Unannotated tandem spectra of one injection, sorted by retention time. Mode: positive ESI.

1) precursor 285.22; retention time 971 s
229.242 100
109.092 71
95.059 42
123.055 38
210.938 31
124.154 30
95.904 29
110.931 22
246.106 19
97.119 18
80.983 17
144.964 12
211.961 12
192.181 11
109.896 10
92.956 9
113.153 7
85.012 3
85.873 3

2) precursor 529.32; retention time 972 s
403.142 100
291.239 54
335.168 44
247.181 20
315.172 17
209.025 14
485.267 13
177.060 13
279.165 11
317.224 9
359.274 8
191.053 8
221.001 6
211.117 6
441.310 6
165.060 6
235.216 6
297.263 4
271.184 4
273.228 4
265.095 3
299.187 3
193.123 3
175.060 3
253.039 3
289.324 2
163.109 2

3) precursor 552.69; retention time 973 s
465.313 100
495.348 72
425.168 53
494.443 27
493.296 25
496.418 24
271.236 16
537.273 15
287.271 14
466.375 13
199.085 12
522.161 12
535.292 12
467.431 11
479.152 11
331.230 11
215.170 10
426.356 9
200.200 8
507.353 8
523.529 7
539.371 7
261.184 7
288.260 6
243.149 6
227.171 6
508.414 6
506.443 6
294.330 5
272.158 5
497.570 5
182.915 5
197.245 4
460.283 4
377.076 4
517.096 4

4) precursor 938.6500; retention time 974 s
627.223 100
628.190 47
629.198 18
659.113 11
660.231 4
554.297 3
555.227 3

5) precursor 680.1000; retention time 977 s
661.352 100
663.353 74
469.320 30
620.489 28
662.465 28
619.279 22
537.520 22
623.310 21
648.364 19
599.463 16
649.308 15
615.090 15
625.214 14
647.418 14
622.441 12
607.294 12
633.499 12
665.275 11
634.640 11
497.505 10
598.602 10
467.330 10
638.359 10
621.428 10
637.446 10
664.347 9
453.410 9
631.231 9
567.460 9
617.677 9
646.716 9
608.477 9
506.248 8
522.403 8
606.485 8
443.225 8

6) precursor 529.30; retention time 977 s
403.197 100
291.281 52
335.245 42
315.205 17
247.226 15
177.071 12
209.013 12
485.383 11
317.295 10
279.164 9
441.269 9
359.280 8
191.070 6
235.154 6
221.116 6
164.956 6
211.180 4
289.263 4
422.924 4
297.134 4
299.122 4
273.200 3
172.944 3
253.007 3
265.063 2
193.236 2

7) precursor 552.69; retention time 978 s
299.367 100
495.332 5
465.292 4
296.342 4
425.214 3

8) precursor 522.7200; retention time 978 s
298.356 100
270.321 95
268.303 7
493.122 4
505.480 3
508.292 2
494.233 2
507.267 2

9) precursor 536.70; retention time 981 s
298.353 100
284.315 88
518.925 52
281.069 38
503.025 20
519.941 19
444.429 15
282.243 13
503.998 9
517.448 4
270.282 4
475.150 3

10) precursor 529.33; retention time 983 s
403.230 100
335.145 48
291.276 46
247.278 19
315.195 17
209.148 13
485.231 13
177.064 10
317.196 8
359.194 8
221.121 8
441.308 8
165.026 7
279.178 7
191.037 6
211.131 5
235.155 5
289.219 4
299.160 4
265.078 3
271.074 3
273.208 3
175.078 3
297.055 3
252.973 3
423.036 2
173.000 2

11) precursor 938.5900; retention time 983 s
627.248 100
628.194 47
629.207 18
659.248 8
660.219 4
554.252 4
555.234 2
658.476 2

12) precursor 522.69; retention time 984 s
298.344 100
270.297 72
271.311 11
268.329 3
296.333 3

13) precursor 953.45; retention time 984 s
675.201 100
625.228 58
643.131 52
607.240 9
673.205 3
641.391 2
570.254 2

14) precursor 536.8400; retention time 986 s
298.334 100
284.310 88
518.877 26
281.128 17
520.029 15
503.029 12
282.199 10
444.430 9
503.967 6
270.287 3
294.224 2
297.082 2

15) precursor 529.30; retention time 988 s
403.211 100
335.245 55
291.210 53
247.264 17
315.287 15
209.035 13
485.210 12
441.219 11
317.298 10
177.109 10
359.262 9
165.101 8
221.058 6
279.169 6
235.129 6
191.101 6
211.018 5
289.260 4
273.192 4
175.056 4
423.093 4
297.224 3
172.978 3
271.189 3
253.093 2
265.117 2
255.263 2
217.173 2
163.062 2

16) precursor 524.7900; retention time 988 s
299.357 100
270.270 80
298.372 66
271.309 64
272.269 8
268.275 6

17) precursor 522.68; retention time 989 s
298.369 100
270.292 79

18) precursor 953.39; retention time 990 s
675.229 100
625.246 55
643.212 50
607.286 7
642.330 4
570.234 3

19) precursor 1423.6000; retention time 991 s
1421.973 100
1190.097 12
1289.922 12
1089.972 7
1390.070 6
1391.836 5
1283.041 4
627.613 4
1388.997 4
1404.775 4
1077.959 4
1090.953 4
1291.032 4
1403.714 4
1275.206 3
1385.842 3
1266.130 3
1092.245 3
1376.282 3
1191.280 3
1282.045 3
1199.841 3
1368.896 3
1405.503 2
1144.805 2
1271.102 2
1399.354 2
1274.244 2
1059.661 2

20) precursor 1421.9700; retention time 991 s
1290.039 100
1190.034 84
1090.046 43
977.926 43
1078.029 33
1291.007 26
1079.036 22
1191.056 14
878.012 11
978.897 10
1178.043 9
1066.048 9
1378.635 6
866.209 6
867.221 5
878.819 5
966.135 4
1076.084 4
766.116 4
895.381 3
747.060 3
854.038 2
1248.203 2
1292.403 2
1403.188 2
836.022 2
1071.271 2

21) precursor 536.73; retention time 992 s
298.335 100
284.313 88
518.828 50
281.060 29
502.974 20
299.291 19
519.942 19
504.058 14
282.215 14
444.398 13
294.184 6
296.363 6
357.226 5
501.310 4
517.543 3
535.189 2

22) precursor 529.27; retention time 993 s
403.186 100
291.338 54
335.103 42
247.204 21
315.187 16
209.036 14
177.061 12
441.228 10
359.283 9
317.265 9
485.275 8
221.120 7
190.957 6
235.197 6
164.969 5
279.176 5
211.083 5
299.176 5
296.919 4
273.300 4
265.103 4
289.285 4
271.242 3
422.866 3
175.037 3
309.262 3
193.187 2
253.093 2

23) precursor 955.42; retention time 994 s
675.242 100
676.284 48
643.214 44
625.301 42
626.321 23
644.256 23
677.262 19
627.271 11
645.229 10
607.309 3
608.306 3

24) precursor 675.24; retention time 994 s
643.186 100
625.220 82
626.218 37
644.221 32
607.216 2

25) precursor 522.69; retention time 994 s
298.308 100
270.331 77

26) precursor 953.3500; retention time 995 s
675.195 100
643.152 61
625.227 59
607.304 9

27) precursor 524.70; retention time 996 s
299.348 100
271.321 71
298.361 69
300.333 12
297.371 3
269.322 2

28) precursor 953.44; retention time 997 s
675.247 100
625.202 58
643.081 53
607.323 7
549.176 3
641.504 2

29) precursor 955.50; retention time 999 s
675.257 100
676.230 53
643.125 42
625.199 37
626.288 25
644.205 25
677.261 22
627.311 13
645.181 11
607.276 4
608.273 3

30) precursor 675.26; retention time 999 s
643.169 100
625.208 87
626.316 39
644.201 38
642.000 3

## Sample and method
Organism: Prochlorococcus marinus
Mass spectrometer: LTQ XL
Preparation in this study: Total lipid extract of culture; LTQ XL mass spectrometry, positive ion mode.
Sample: extract: total lipid extract; method: LTQ XL, positive mode; material: culture cells; strain: MIT 9215
Project: Prochlorococcus marinus str. MIT 9215 TLE positive mode
MassIVE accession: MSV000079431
